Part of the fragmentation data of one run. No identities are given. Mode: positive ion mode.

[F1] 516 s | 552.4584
(133.084,998)
(177.112,2874)
(195.122,586)
(214.167,315)
(221.136,531)
(239.147,445)
(253.283,434)
(265.163,477)
(283.172,1996)
(284.179,542)
(298.323,369)
(341.339,1312)
(385.370,412)
(447.404,499)
(535.455,10000)
(536.458,3667)
(537.463,1150)
(549.420,315)

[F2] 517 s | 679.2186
(220.120,347)
(227.195,730)
(283.264,643)
(337.104,2971)
(338.102,1696)
(365.134,10000)
(365.191,359)
(366.139,2698)
(367.138,334)
(477.367,309)
(676.460,359)
(676.610,569)
(677.466,470)
(677.626,569)

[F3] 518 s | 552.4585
(107.067,980)
(134.089,1632)
(169.194,1061)
(177.089,939)
(177.111,1919)
(211.132,980)
(225.041,939)
(282.278,898)
(283.174,2123)
(284.173,1061)
(317.225,857)
(341.339,2367)
(342.335,1224)
(386.374,1021)
(411.246,980)
(535.456,10000)
(536.458,2693)
(550.415,1306)

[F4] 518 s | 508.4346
(127.148,406)
(133.084,1500)
(155.177,438)
(157.106,302)
(177.109,865)
(221.140,365)
(227.130,562)
(239.147,2135)
(267.192,302)
(297.315,781)
(341.336,542)
(385.375,333)
(403.379,406)
(447.403,479)
(491.429,10000)
(492.431,2583)
(493.437,365)

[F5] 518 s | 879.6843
(165.125,524)
(313.092,524)
(337.105,656)
(365.140,843)
(411.286,506)
(429.377,974)
(430.376,787)
(431.177,637)
(451.351,10000)
(452.357,2135)
(453.358,1143)
(454.381,712)
(469.364,2454)
(470.365,1030)
(471.370,693)
(533.380,731)
(534.381,1329)
(876.585,543)

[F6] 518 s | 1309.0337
(182.119,346)
(205.103,346)
(245.131,373)
(429.370,719)
(430.375,466)
(451.352,10000)
(452.357,2556)
(453.364,945)
(469.365,2664)
(470.364,1305)
(477.289,359)
(879.718,7764)
(880.723,4966)
(881.720,2544)
(882.729,573)
(883.569,359)
(1010.414,373)
(1304.977,479)

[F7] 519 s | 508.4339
(111.116,585)
(117.070,534)
(133.083,1018)
(151.094,662)
(177.113,1425)
(195.121,764)
(209.113,840)
(210.226,687)
(221.130,942)
(223.101,585)
(239.147,2290)
(240.146,865)
(253.288,738)
(297.311,789)
(385.365,865)
(491.428,10000)
(492.431,3538)
(493.432,1705)

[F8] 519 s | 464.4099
(113.131,327)
(117.090,561)
(133.086,1137)
(135.002,374)
(141.113,343)
(177.110,685)
(189.011,358)
(193.142,405)
(195.121,3069)
(199.103,343)
(255.269,452)
(351.295,358)
(360.351,389)
(385.376,576)
(447.402,10000)
(448.405,2773)
(449.369,421)
(449.402,1168)

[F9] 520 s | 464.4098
(97.099,376)
(107.069,657)
(133.085,1049)
(158.962,376)
(177.110,1581)
(183.137,407)
(195.120,4038)
(223.065,360)
(241.153,360)
(243.149,391)
(313.312,376)
(341.337,469)
(417.319,407)
(421.345,438)
(447.400,10000)
(448.406,3599)
(449.407,1033)
(462.350,376)

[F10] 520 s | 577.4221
(115.111,1745)
(117.087,1368)
(173.153,2831)
(231.186,1651)
(233.173,2405)
(289.231,1509)
(298.746,1368)
(301.221,1416)
(307.241,1273)
(328.259,2312)
(337.102,2877)
(365.133,4057)
(366.139,2170)
(369.259,1934)
(568.931,10000)
(569.432,8397)
(569.930,2877)
(572.407,1745)

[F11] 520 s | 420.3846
(133.085,2649)
(141.105,858)
(149.017,895)
(151.095,10000)
(152.100,2725)
(168.102,858)
(169.195,821)
(184.212,895)
(195.121,1604)
(253.286,1194)
(286.761,821)
(305.077,784)
(315.270,784)
(337.106,1865)
(365.133,746)
(403.376,7837)
(404.385,3171)
(405.392,1157)

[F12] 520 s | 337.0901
(109.070,8638)
(135.000,10000)
(177.062,10000)
(181.066,9092)
(303.205,8638)
(335.199,10000)

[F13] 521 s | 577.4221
(115.110,1060)
(173.152,2581)
(231.192,1812)
(233.169,1306)
(243.176,937)
(261.109,906)
(269.718,1752)
(289.235,738)
(298.740,799)
(299.241,738)
(337.101,2104)
(365.135,2674)
(385.801,768)
(568.933,10000)
(569.435,3932)
(569.936,2596)
(571.414,1582)
(575.416,738)

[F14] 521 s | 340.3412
(89.883,1580)
(105.031,6468)
(163.074,10000)
(201.164,1429)
(233.220,1806)
(265.253,1580)
(279.117,1504)
(301.080,1429)
(338.105,9248)

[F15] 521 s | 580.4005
(115.110,2179)
(117.088,1843)
(173.153,3770)
(231.191,1732)
(233.176,1425)
(243.177,1480)
(269.714,1285)
(270.217,1648)
(298.737,1229)
(568.932,4610)
(569.438,3631)
(569.935,6454)
(571.409,2709)
(571.907,1872)
(572.415,1229)
(577.447,7597)
(577.946,10000)
(578.447,6425)

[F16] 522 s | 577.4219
(115.109,2670)
(117.089,1971)
(173.150,3369)
(175.130,1304)
(231.192,1113)
(261.107,1366)
(298.735,2019)
(337.106,1065)
(365.135,986)
(371.239,890)
(429.279,874)
(568.934,10000)
(569.433,8900)
(569.937,2621)
(570.440,810)
(571.412,2034)
(571.914,1653)
(572.418,842)

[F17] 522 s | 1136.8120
(115.074,4895)
(117.088,5509)
(133.103,4079)
(159.113,4487)
(193.120,4895)
(231.198,10000)
(330.860,5101)
(366.132,8159)
(426.270,4285)
(499.271,5303)
(535.392,4285)
(539.231,4487)
(576.373,4285)
(582.393,4487)
(697.029,4693)
(833.723,4285)
(1134.808,5101)
(1134.920,4285)

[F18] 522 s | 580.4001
(115.110,2478)
(117.087,1329)
(173.151,2726)
(214.154,1104)
(231.195,2411)
(233.177,1262)
(269.717,1532)
(270.220,1442)
(568.934,4957)
(569.434,8738)
(569.940,3356)
(570.447,1419)
(571.413,4101)
(571.906,2095)
(572.411,1824)
(577.446,10000)
(577.947,9079)
(578.447,5181)

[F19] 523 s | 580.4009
(115.111,1932)
(173.152,2644)
(175.132,849)
(233.170,1274)
(269.716,1370)
(298.734,1014)
(327.761,987)
(347.276,891)
(568.931,6356)
(569.431,5659)
(569.932,3150)
(570.434,1164)
(571.408,3658)
(571.912,1603)
(572.409,1356)
(577.444,9574)
(577.946,10000)
(578.449,5947)

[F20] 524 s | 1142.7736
(107.966,1810)
(129.983,1982)
(171.094,1982)
(200.114,2069)
(337.105,2413)
(365.137,4568)
(378.315,1982)
(379.158,1810)
(435.331,1897)
(485.283,2156)
(616.427,2844)
(668.380,1982)
(719.237,2069)
(1137.868,4827)
(1138.782,2413)
(1138.867,3276)
(1139.877,10000)
(1140.868,2585)

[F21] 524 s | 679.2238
(117.085,390)
(119.086,576)
(147.122,407)
(149.128,475)
(183.113,407)
(202.014,407)
(243.173,441)
(256.232,441)
(261.111,695)
(283.260,1610)
(337.103,6748)
(338.104,695)
(339.113,508)
(365.068,424)
(365.133,10000)
(366.136,4526)
(676.609,627)
(677.459,1068)

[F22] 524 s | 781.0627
(115.073,764)
(115.113,2070)
(163.073,1338)
(173.150,2292)
(174.151,1497)
(233.173,1338)
(255.230,3313)
(269.714,828)
(297.138,796)
(337.108,1179)
(360.184,1083)
(365.133,10000)
(366.139,1942)
(741.333,828)
(772.062,1338)
(778.557,892)
(778.663,2421)
(779.513,796)

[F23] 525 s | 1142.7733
(109.096,3471)
(115.118,3748)
(181.100,3055)
(189.005,2915)
(229.046,2915)
(355.266,4027)
(357.206,3055)
(365.144,5000)
(373.815,3055)
(492.470,3888)
(583.433,3611)
(639.418,3195)
(671.421,3055)
(742.467,3055)
(1138.875,7775)
(1139.878,10000)
(1140.793,3888)
(1140.882,5693)

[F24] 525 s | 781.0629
(115.112,1019)
(117.090,1388)
(163.074,868)
(173.150,1258)
(175.132,1454)
(233.168,889)
(255.229,3232)
(256.228,976)
(283.261,2125)
(337.101,2147)
(338.108,1215)
(343.152,1019)
(365.133,10000)
(366.137,3016)
(441.290,716)
(465.373,1518)
(777.549,889)
(778.676,2277)

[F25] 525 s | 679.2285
(97.101,382)
(145.024,325)
(243.186,311)
(283.260,1019)
(284.261,325)
(301.210,410)
(317.175,311)
(337.102,5674)
(338.107,1019)
(365.133,10000)
(366.138,2023)
(401.271,339)
(485.340,311)
(663.557,424)
(666.572,311)
(676.481,439)
(676.604,891)
(677.475,382)

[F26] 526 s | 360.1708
(105.032,3455)
(106.038,361)
(107.036,377)
(163.074,10000)
(163.143,330)
(164.078,1412)
(173.126,314)
(227.163,377)
(335.158,314)

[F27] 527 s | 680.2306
(112.084,362)
(177.133,334)
(243.098,320)
(261.104,682)
(283.260,487)
(321.234,682)
(335.207,404)
(337.102,4568)
(338.104,1880)
(365.132,10000)
(365.672,334)
(365.782,376)
(366.136,2423)
(367.148,641)
(483.851,348)
(614.463,334)
(677.486,334)
(677.613,404)

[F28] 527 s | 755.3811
(107.083,858)
(139.077,759)
(172.120,891)
(233.177,1089)
(235.139,825)
(272.703,792)
(320.757,891)
(321.010,759)
(337.103,10000)
(338.103,3103)
(338.131,858)
(365.132,3037)
(366.130,891)
(391.250,792)
(443.264,1056)
(669.217,792)
(751.597,891)
(752.050,957)

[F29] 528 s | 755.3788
(107.085,849)
(115.116,849)
(117.085,886)
(133.100,775)
(164.114,812)
(221.146,738)
(233.174,775)
(266.202,886)
(337.102,10000)
(338.107,2288)
(366.138,1255)
(400.243,812)
(413.270,812)
(443.281,849)
(512.415,849)
(714.465,775)
(752.616,1033)
(752.962,775)

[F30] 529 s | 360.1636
(90.957,354)
(105.032,2732)
(106.035,1093)
(163.074,10000)
(164.077,1366)
(205.080,305)
(294.039,370)
(295.267,370)
(357.270,338)

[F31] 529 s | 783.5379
(115.109,692)
(173.153,881)
(231.199,449)
(337.101,2291)
(365.135,10000)
(366.138,2515)
(467.383,305)
(471.310,476)
(570.516,386)
(769.596,350)
(780.591,3477)
(781.093,4529)
(781.514,378)
(781.592,2822)

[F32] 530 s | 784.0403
(115.076,431)
(115.111,651)
(173.153,641)
(174.157,451)
(231.203,401)
(255.230,351)
(337.103,451)
(365.134,10000)
(366.137,1664)
(367.139,331)
(387.261,321)
(772.075,411)
(773.068,381)
(780.592,3025)
(780.670,371)
(781.095,3357)
(781.598,1924)
(782.094,601)

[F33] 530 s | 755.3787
(125.096,1368)
(149.060,1271)
(165.128,782)
(179.110,945)
(237.150,782)
(248.188,782)
(264.179,782)
(337.104,10000)
(338.105,2507)
(339.111,945)
(365.129,3323)
(366.140,1400)
(367.148,782)
(409.353,814)
(501.286,782)
(517.389,847)
(752.076,814)
(753.592,782)

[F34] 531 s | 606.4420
(99.040,1543)
(118.090,1728)
(173.153,4197)
(214.158,1667)
(233.174,2653)
(261.111,3949)
(267.155,4752)
(272.192,1605)
(289.243,1605)
(337.104,2468)
(356.775,1605)
(365.134,5061)
(366.134,4013)
(597.960,10000)
(598.458,4073)
(598.577,1605)
(598.955,3519)
(604.535,1605)

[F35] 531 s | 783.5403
(117.090,660)
(173.154,1042)
(337.095,333)
(365.134,10000)
(366.135,2461)
(779.678,369)
(780.591,3262)
(781.093,4114)
(781.595,1320)

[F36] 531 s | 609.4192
(173.153,2583)
(231.193,2316)
(243.174,1241)
(268.156,1309)
(269.711,1544)
(283.269,1309)
(405.320,1711)
(423.361,10000)
(424.364,2214)
(425.360,1276)
(597.952,3926)
(598.456,2214)
(598.952,2281)
(600.421,1946)
(606.466,9092)
(606.967,9868)
(607.412,1544)
(607.471,5669)

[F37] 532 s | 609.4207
(115.113,1296)
(117.091,1320)
(173.152,2500)
(231.191,1412)
(267.156,1227)
(285.216,810)
(365.139,810)
(423.358,10000)
(424.364,2153)
(597.953,3517)
(598.456,5762)
(598.956,1343)
(599.455,1065)
(600.426,1828)
(600.932,1365)
(606.462,6527)
(606.965,8540)
(607.468,4584)

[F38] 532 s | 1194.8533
(183.118,4892)
(197.076,4892)
(245.217,4892)
(259.248,5113)
(275.174,4669)
(296.183,5113)
(337.101,10000)
(346.229,6005)
(450.320,4669)
(521.361,5779)
(600.075,4892)
(607.388,4669)
(617.454,4892)
(663.111,4669)
(673.545,4892)
(747.659,5113)
(1051.842,4892)
(1192.905,4892)

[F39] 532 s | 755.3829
(109.101,558)
(180.109,704)
(232.095,583)
(255.237,753)
(293.217,704)
(337.102,10000)
(338.103,1383)
(339.112,1335)
(365.131,2087)
(415.327,631)
(441.366,583)
(445.339,656)
(551.875,534)
(603.445,534)
(605.449,558)
(751.580,583)
(752.565,874)
(753.574,874)

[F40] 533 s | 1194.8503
(115.111,7189)
(121.101,6565)
(145.022,7189)
(169.100,6565)
(231.187,7814)
(233.122,6565)
(323.194,10000)
(333.217,7814)
(337.104,8751)
(496.267,6877)
(565.450,6877)
(601.493,7189)
(643.420,6877)
(645.490,9063)
(650.176,7502)
(750.025,8126)
(848.400,6877)
(862.653,7502)

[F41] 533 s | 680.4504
(261.104,606)
(283.256,677)
(307.101,392)
(327.072,1045)
(328.078,451)
(337.103,4727)
(338.104,1603)
(365.134,10000)
(366.135,1864)
(367.141,558)
(383.136,1710)
(439.200,1650)
(495.258,404)
(607.385,428)
(608.402,475)
(663.449,2399)
(664.453,1556)
(677.494,558)

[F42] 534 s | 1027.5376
(121.096,391)
(140.146,408)
(163.071,459)
(203.097,442)
(243.094,476)
(310.206,578)
(319.231,391)
(337.101,442)
(365.134,10000)
(366.137,4609)
(367.141,1174)
(569.405,408)
(573.420,459)
(619.481,408)
(664.465,527)
(685.440,833)
(686.444,1276)
(771.664,442)

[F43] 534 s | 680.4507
(261.106,1092)
(307.112,626)
(327.077,1305)
(337.103,5527)
(338.104,1212)
(365.134,10000)
(366.135,1931)
(367.134,759)
(383.138,3940)
(384.143,959)
(439.200,2450)
(440.202,999)
(495.266,1251)
(607.390,1278)
(608.387,652)
(663.451,3662)
(664.452,2410)
(665.454,719)

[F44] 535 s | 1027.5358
(175.015,363)
(365.134,10000)
(366.137,2903)
(367.140,555)
(495.262,302)
(496.262,312)
(628.460,312)
(663.453,433)
(664.451,312)
(665.452,585)
(685.440,1219)
(686.433,514)

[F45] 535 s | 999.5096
(212.178,354)
(239.178,410)
(250.101,311)
(261.098,339)
(299.191,339)
(311.145,368)
(337.102,10000)
(337.167,354)
(338.106,1598)
(366.138,339)
(433.251,354)
(441.303,325)
(491.323,325)
(603.371,325)
(684.533,325)
(685.433,1104)
(686.437,1259)
(687.433,509)

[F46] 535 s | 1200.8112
(115.076,2479)
(214.079,2213)
(231.196,1947)
(242.154,1947)
(336.127,2213)
(337.210,2567)
(433.996,2035)
(535.394,2125)
(607.424,2390)
(610.945,2390)
(782.544,2390)
(886.453,1947)
(927.955,1947)
(1195.910,7346)
(1196.903,10000)
(1197.748,2035)
(1197.908,6994)
(1198.937,3364)

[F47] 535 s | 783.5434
(115.111,491)
(117.090,330)
(173.152,1151)
(175.134,386)
(233.173,523)
(255.233,426)
(337.103,483)
(365.134,10000)
(366.135,1923)
(772.589,306)
(779.665,386)
(780.589,4900)
(781.092,4883)
(781.594,3354)

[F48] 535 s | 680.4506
(109.065,427)
(251.041,427)
(261.108,994)
(327.075,1515)
(337.102,4265)
(338.105,1663)
(365.133,10000)
(366.136,2581)
(383.138,1764)
(384.139,1018)
(439.199,1958)
(440.206,754)
(495.265,792)
(608.393,404)
(663.451,5020)
(664.452,2339)
(665.458,979)
(676.601,396)

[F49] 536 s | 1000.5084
(309.274,314)
(337.102,10000)
(338.106,2004)
(365.127,363)
(685.436,1680)
(686.439,786)

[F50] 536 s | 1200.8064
(157.095,3968)
(227.130,3651)
(277.130,4603)
(503.045,3492)
(506.381,3968)
(516.506,4286)
(614.444,3651)
(617.519,4444)
(651.348,5079)
(661.454,5397)
(685.465,5238)
(686.861,4444)
(708.497,5714)
(709.505,5556)
(839.472,3810)
(1195.888,9048)
(1196.905,10000)
(1197.902,5873)

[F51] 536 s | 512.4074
(101.061,565)
(120.094,376)
(121.099,502)
(129.054,339)
(133.098,765)
(134.103,452)
(147.117,590)
(151.069,314)
(157.094,326)
(157.123,314)
(175.109,1091)
(177.128,301)
(193.120,3137)
(195.136,1104)
(211.132,10000)
(212.133,1493)
(465.381,326)
(477.403,314)

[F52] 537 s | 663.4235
(175.133,2057)
(188.151,1916)
(251.044,2697)
(252.052,2271)
(298.741,2838)
(327.074,10000)
(328.080,4897)
(365.133,3618)
(383.140,6598)
(384.140,3832)
(439.201,4897)
(440.212,2271)
(495.265,4825)
(496.270,2555)
(551.333,2625)
(607.385,6953)
(608.394,2766)
(629.478,2910)

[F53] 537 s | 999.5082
(97.063,313)
(208.118,300)
(233.114,325)
(337.102,10000)
(337.240,375)
(338.105,3154)
(339.106,651)
(365.124,313)
(439.203,375)
(442.294,363)
(495.256,338)
(517.382,300)
(518.391,588)
(663.452,363)
(685.434,1752)
(686.439,926)
(783.563,300)

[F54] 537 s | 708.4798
(261.103,371)
(327.078,663)
(328.076,301)
(365.135,10000)
(366.137,1818)
(367.138,402)
(383.137,1014)
(385.138,331)
(439.203,512)
(440.209,452)
(663.445,623)
(664.451,793)
(706.651,311)

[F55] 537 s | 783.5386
(115.110,2255)
(116.113,686)
(117.089,1013)
(173.151,2255)
(175.129,490)
(233.172,768)
(255.232,605)
(261.109,670)
(327.757,539)
(365.134,10000)
(366.138,3806)
(367.145,523)
(469.369,588)
(773.098,654)
(780.591,7549)
(781.091,9624)
(781.211,637)
(781.595,3921)

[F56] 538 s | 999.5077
(337.103,10000)
(338.106,1530)
(339.113,301)
(505.386,425)
(665.453,327)
(685.433,1719)
(686.436,1464)

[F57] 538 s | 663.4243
(185.131,1317)
(243.177,1414)
(251.043,1610)
(269.721,2048)
(327.075,9269)
(328.082,3659)
(346.889,1365)
(365.141,1950)
(383.139,10000)
(384.142,2683)
(439.200,5220)
(440.204,2683)
(495.265,2390)
(552.324,1463)
(607.389,5851)
(608.393,1805)
(660.630,1560)
(661.479,2195)

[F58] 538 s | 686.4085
(107.088,10000)
(109.098,5674)
(117.088,6484)
(185.136,5943)
(266.147,6215)
(272.195,6484)
(365.123,9728)
(387.211,6484)
(415.238,5943)
(481.376,6215)
(496.888,6484)
(617.460,5943)
(635.463,6484)
(665.455,6753)
(667.466,7563)
(677.516,7025)
(683.458,6215)
(683.531,8918)

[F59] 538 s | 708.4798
(269.240,443)
(327.078,757)
(328.074,454)
(337.097,313)
(365.134,10000)
(366.138,2433)
(367.141,357)
(368.137,335)
(383.139,1124)
(384.140,313)
(439.203,1038)
(440.202,714)
(496.259,357)
(663.451,1805)
(664.455,1232)
(706.505,378)

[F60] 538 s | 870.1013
(115.110,1055)
(173.155,1289)
(175.133,977)
(185.130,1016)
(208.135,977)
(227.064,1016)
(233.168,1406)
(262.112,977)
(337.100,2031)
(451.397,977)
(557.485,1172)
(576.511,1484)
(638.569,938)
(642.454,977)
(785.557,1016)
(867.590,1133)
(867.652,10000)
(868.154,6484)

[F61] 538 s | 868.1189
(97.065,3934)
(117.090,3934)
(173.151,10000)
(231.194,7541)
(233.179,5738)
(291.216,5083)
(338.104,6884)
(365.132,9840)
(381.225,4100)
(414.809,4425)
(523.358,5738)
(663.457,4425)
(664.451,5246)
(785.557,4425)
(833.406,4754)
(864.619,7707)
(865.563,4754)
(866.534,4591)

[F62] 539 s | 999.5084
(337.103,10000)
(338.105,2620)
(339.106,346)
(496.271,535)
(505.384,377)
(664.452,369)
(665.455,346)
(685.437,1882)
(686.438,527)
(687.432,504)

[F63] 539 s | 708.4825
(235.967,301)
(257.067,351)
(285.809,301)
(327.077,514)
(365.133,10000)
(366.136,2856)
(367.134,602)
(383.140,1140)
(439.198,1892)
(440.202,388)
(495.268,489)
(496.272,664)
(663.448,1792)
(664.462,689)
(705.484,338)
(705.632,589)

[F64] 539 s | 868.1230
(115.109,2759)
(117.089,5518)
(173.151,10000)
(175.126,2759)
(231.193,5285)
(233.173,4366)
(283.264,2759)
(307.258,3102)
(337.103,4254)
(338.080,2759)
(365.133,5285)
(525.386,3333)
(541.439,3447)
(557.423,3908)
(597.492,2759)
(626.429,3102)
(702.508,3908)
(865.640,3447)

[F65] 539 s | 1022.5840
(163.073,1081)
(283.255,391)
(337.103,430)
(343.153,521)
(365.134,10000)
(366.138,781)
(439.207,1159)
(440.216,651)
(495.261,1705)
(496.264,573)
(551.331,1094)
(552.327,404)
(553.334,521)
(663.451,2551)
(664.455,1016)
(665.453,378)
(680.466,651)
(685.433,847)

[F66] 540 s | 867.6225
(115.110,2478)
(173.151,10000)
(175.128,5554)
(231.190,2821)
(233.175,3077)
(293.214,2222)
(309.274,3759)
(323.298,2392)
(337.106,6323)
(365.131,2990)
(366.134,3161)
(561.397,2990)
(625.414,2222)
(863.716,2821)
(864.586,2478)
(864.660,3077)
(865.570,4272)
(865.692,3333)

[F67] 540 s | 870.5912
(97.063,1004)
(116.117,1004)
(117.090,2329)
(172.136,1004)
(173.150,3936)
(233.174,1285)
(255.227,1205)
(337.109,2008)
(338.101,1085)
(365.132,3213)
(369.259,1085)
(441.289,1366)
(701.464,1205)
(859.830,1085)
(866.524,1004)
(867.650,9155)
(868.160,10000)
(868.662,6626)

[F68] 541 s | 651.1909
(95.048,468)
(217.153,504)
(233.070,737)
(251.128,450)
(283.258,1043)
(309.129,540)
(337.102,10000)
(338.103,3184)
(339.108,576)
(365.133,594)
(395.367,432)
(466.319,432)
(568.476,629)
(573.427,845)
(614.292,504)
(647.519,594)
(649.480,612)
(649.539,665)

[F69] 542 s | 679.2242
(119.008,302)
(261.103,344)
(283.262,1073)
(284.273,323)
(298.738,354)
(327.074,771)
(337.102,4907)
(338.106,1375)
(365.134,10000)
(366.137,2656)
(367.142,458)
(383.137,1730)
(384.140,354)
(439.205,854)
(440.203,458)
(495.262,1219)
(663.451,4062)
(664.454,729)

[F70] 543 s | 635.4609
(117.090,2513)
(173.150,4881)
(175.133,2038)
(193.194,1422)
(231.190,2655)
(233.175,1802)
(283.262,2560)
(284.260,1848)
(298.737,1943)
(327.757,1612)
(337.101,2038)
(365.133,1659)
(626.972,10000)
(627.477,4265)
(627.972,3081)
(632.592,3128)
(633.474,1991)
(633.543,4553)

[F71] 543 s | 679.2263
(116.081,457)
(239.141,433)
(283.262,1565)
(337.102,5874)
(338.104,1565)
(339.109,409)
(365.133,10000)
(365.783,361)
(366.136,2937)
(383.138,457)
(411.366,409)
(439.200,638)
(495.265,758)
(663.451,1649)
(664.449,541)
(665.451,457)
(677.492,662)
(677.557,397)

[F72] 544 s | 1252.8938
(145.096,7408)
(173.156,8894)
(217.072,7779)
(231.193,7779)
(233.922,7408)
(237.156,7779)
(244.838,7408)
(309.202,7408)
(365.130,10000)
(438.206,7779)
(512.286,7408)
(576.492,7779)
(647.483,7408)
(655.495,7408)
(675.446,7779)
(691.360,7779)
(701.470,7408)
(897.511,8519)

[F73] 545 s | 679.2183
(106.037,346)
(155.086,346)
(261.108,444)
(283.263,605)
(284.260,457)
(327.080,593)
(335.168,333)
(337.104,6221)
(338.104,1099)
(365.135,10000)
(366.137,2444)
(367.143,457)
(383.139,531)
(495.267,432)
(663.453,864)
(676.604,506)
(677.472,358)
(677.605,383)

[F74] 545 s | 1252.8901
(115.108,5418)
(117.087,10000)
(118.096,5626)
(123.038,4795)
(150.901,4795)
(164.910,5626)
(171.107,4586)
(173.148,8964)
(225.885,4795)
(233.182,4586)
(289.238,6879)
(349.106,5000)
(422.885,5835)
(605.405,5209)
(738.247,5209)
(742.509,5000)
(893.804,5000)
(1236.901,6671)

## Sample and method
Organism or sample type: Homo sapiens
Acquired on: maXis
This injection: material: skin swab
Data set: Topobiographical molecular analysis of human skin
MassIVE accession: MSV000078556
